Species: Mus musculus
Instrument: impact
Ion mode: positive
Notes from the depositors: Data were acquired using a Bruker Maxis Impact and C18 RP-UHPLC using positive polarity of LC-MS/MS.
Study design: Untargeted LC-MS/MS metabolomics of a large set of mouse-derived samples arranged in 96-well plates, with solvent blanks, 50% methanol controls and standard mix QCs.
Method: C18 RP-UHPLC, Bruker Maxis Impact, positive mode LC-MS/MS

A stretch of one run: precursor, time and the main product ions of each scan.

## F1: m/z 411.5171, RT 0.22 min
peaks <- data.frame(productMz = c(250.937, 245.050, 234.961, 232.926, 227.038, 222.942, 218.910, 216.948, 214.916, 204.932, 200.937, 198.938, 194.947, 186.922, 185.031, 176.938, 170.926, 167.019, 158.926, 143.017, 140.916, 84.960),
  rel_int = c(632, 244, 207, 999, 140, 128, 98, 145, 945, 131, 95, 125, 100, 226, 96, 129, 104, 83, 357, 115, 177, 175))

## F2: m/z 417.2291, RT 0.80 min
peaks <- data.frame(productMz = c(414.272, 351.170, 292.129, 286.176, 240.132, 239.145, 239.112, 202.085, 197.127, 181.095, 169.132, 147.042, 146.088, 137.077, 136.074, 129.101, 129.064, 128.080, 119.047, 101.071, 91.053, 84.081),
  rel_int = c(33, 27, 28, 107, 141, 78, 55, 31, 91, 100, 203, 101, 34, 105, 999, 280, 49, 29, 88, 41, 48, 43))

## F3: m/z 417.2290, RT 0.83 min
peaks <- data.frame(productMz = c(286.175, 240.133, 239.148, 239.111, 211.118, 202.084, 197.127, 189.121, 181.095, 169.132, 147.042, 146.090, 137.077, 136.074, 129.101, 129.066, 128.079, 119.048, 101.069, 91.054, 84.081, 84.044),
  rel_int = c(91, 110, 96, 36, 30, 34, 76, 31, 107, 170, 92, 39, 101, 999, 284, 46, 32, 107, 34, 70, 32, 33))

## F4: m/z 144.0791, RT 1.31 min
peaks <- data.frame(productMz = c(144.078, 142.061, 128.058, 127.051, 118.062, 117.057, 116.061, 116.045, 115.052, 103.056, 91.055),
  rel_int = c(777, 315, 86, 82, 83, 598, 159, 85, 999, 82, 277))

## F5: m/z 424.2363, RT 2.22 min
peaks <- data.frame(productMz = c(301.196, 300.193, 292.128, 240.132, 240.098, 239.147, 239.114, 203.138, 197.126, 181.133, 181.095, 169.133, 147.042, 146.091, 138.123, 137.077, 136.074, 129.101, 129.065, 119.049, 91.053, 84.082),
  rel_int = c(36, 133, 49, 108, 31, 79, 44, 57, 131, 37, 113, 221, 117, 34, 34, 79, 999, 214, 31, 49, 55, 42))

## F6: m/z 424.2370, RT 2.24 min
peaks <- data.frame(productMz = c(300.191, 292.125, 268.170, 240.134, 240.096, 239.150, 239.114, 203.138, 202.085, 197.126, 181.095, 169.131, 147.042, 146.091, 137.078, 136.074, 129.101, 129.065, 119.048, 104.070, 101.071, 91.054),
  rel_int = c(75, 45, 31, 110, 31, 94, 35, 33, 30, 94, 115, 235, 83, 40, 91, 999, 245, 51, 92, 34, 33, 53))

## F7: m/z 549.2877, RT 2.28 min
peaks <- data.frame(productMz = c(399.201, 398.206, 388.219, 370.210, 334.195, 316.185, 303.130, 286.112, 285.119, 268.091, 217.097, 216.096, 201.120, 199.069, 188.099, 187.066, 182.062, 181.060, 173.127, 134.081, 105.065, 86.097),
  rel_int = c(72, 92, 67, 91, 66, 184, 643, 151, 890, 172, 176, 999, 137, 143, 152, 96, 71, 107, 262, 207, 329, 73))

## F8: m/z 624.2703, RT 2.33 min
peaks <- data.frame(productMz = c(622.029, 558.016, 540.006, 477.989, 437.203, 350.134, 275.142, 274.138, 261.122, 256.128, 233.127, 187.070, 186.094, 185.091, 177.086, 159.075, 157.096, 137.077, 136.074, 70.066),
  rel_int = c(701, 26, 75, 25, 77, 52, 133, 999, 26, 47, 22, 74, 21, 241, 158, 66, 117, 52, 599, 41))

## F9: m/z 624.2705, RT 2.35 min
peaks <- data.frame(productMz = c(622.029, 540.005, 437.203, 350.134, 275.141, 274.138, 261.122, 256.128, 233.127, 187.070, 186.094, 185.091, 177.085, 159.075, 157.096, 137.077, 136.074, 70.066),
  rel_int = c(280, 33, 73, 50, 133, 999, 25, 46, 24, 80, 25, 258, 173, 79, 133, 60, 671, 56))

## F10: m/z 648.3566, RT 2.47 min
peaks <- data.frame(productMz = c(648.351, 428.247, 329.183, 328.202, 327.201, 312.150, 311.173, 286.140, 272.160, 229.137, 228.133, 221.110, 215.138, 211.105, 203.102, 201.122, 200.141, 185.088, 183.114, 173.125, 134.078, 117.101),
  rel_int = c(88, 128, 58, 99, 237, 64, 63, 61, 86, 109, 999, 170, 66, 182, 106, 113, 140, 86, 98, 66, 60, 146))

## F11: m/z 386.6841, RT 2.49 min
peaks <- data.frame(productMz = c(380.211, 379.208, 275.151, 245.141, 244.139, 228.115, 227.112, 209.102, 202.118, 185.093, 182.080, 165.053, 157.097, 147.043, 138.065, 137.077, 136.074, 123.043, 119.048, 115.085, 91.054, 70.065),
  rel_int = c(60, 311, 34, 58, 625, 113, 999, 115, 41, 109, 99, 193, 96, 48, 37, 54, 723, 70, 78, 47, 32, 55))

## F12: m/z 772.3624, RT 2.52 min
peaks <- data.frame(productMz = c(772.362, 610.301, 609.298, 530.234, 529.229, 408.204, 407.203, 390.177, 379.208, 367.167, 366.165, 348.156, 269.113, 261.122, 245.142, 244.139, 228.116, 227.112, 202.117, 185.090, 157.096, 136.074),
  rel_int = c(999, 23, 61, 7, 23, 8, 34, 23, 24, 19, 105, 10, 14, 7, 6, 62, 10, 104, 6, 25, 9, 11))
